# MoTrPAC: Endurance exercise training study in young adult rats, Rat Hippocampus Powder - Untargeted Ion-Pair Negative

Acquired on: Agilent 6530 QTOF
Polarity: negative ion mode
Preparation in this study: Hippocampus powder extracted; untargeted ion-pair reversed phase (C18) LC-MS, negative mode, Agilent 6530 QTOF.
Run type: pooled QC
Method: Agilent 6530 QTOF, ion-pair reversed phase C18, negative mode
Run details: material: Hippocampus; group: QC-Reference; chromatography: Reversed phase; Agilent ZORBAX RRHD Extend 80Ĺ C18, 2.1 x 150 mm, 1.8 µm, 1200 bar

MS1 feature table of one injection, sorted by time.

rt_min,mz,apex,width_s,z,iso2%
14.00,941.034,1.5e3,11,-,-
14.00,1024.043,1.1e3,10,-,-
14.00,627.009,1.1e3,7,-,-
14.00,943.040,1.1e3,10,-,-
14.00,948.049,1.1e3,12,-,-
14.02,1085.052,2.1e3,21,-,-
14.02,1109.048,1.8e3,13,-,-
14.02,1015.032,1.4e3,7,-,-
14.02,971.034,1.3e3,8,-,-
14.02,1026.062,1.2e3,7,-,-
14.02,795.025,1.2e3,9,-,-
14.02,881.031,1.2e3,10,-,-
14.02,727.028,1.2e3,9,-,-
14.02,1168.074,1.1e3,6,-,-
14.02,556.990,1.1e3,6,3,-
14.02,958.055,1.0e3,9,-,-
14.02,1034.047,1.0e3,6,-,-
14.02,1000.068,1.0e3,6,-,-
14.04,467.286,3.2e3,20,-,-
14.04,539.286,2.8e3,5,-,-
14.04,1119.055,2.4e3,16,-,-
14.04,1069.048,2.0e3,8,-,-
14.04,1111.050,2.0e3,14,-,-
14.04,1177.054,2.0e3,15,-,-
14.04,1053.041,1.9e3,14,-,-
14.04,1073.048,1.7e3,20,-,-
14.04,1061.046,1.5e3,18,-,-
14.04,1001.047,1.3e3,11,-,-
14.04,927.037,1.3e3,7,-,-
14.04,494.331,1.3e3,5,-,-
14.04,999.031,1.3e3,5,-,-
14.04,1064.049,1.2e3,7,-,-
14.04,846.046,1.2e3,5,-,-
14.04,916.055,1.2e3,7,-,-
14.04,1042.053,1.1e3,5,-,-
14.04,485.276,1.1e3,10,-,-
14.04,561.267,1.1e3,4,-,-
14.04,1010.045,1.1e3,6,-,-
14.04,900.066,1.1e3,7,-,-
14.05,391.289,2.7e3,25,-,-
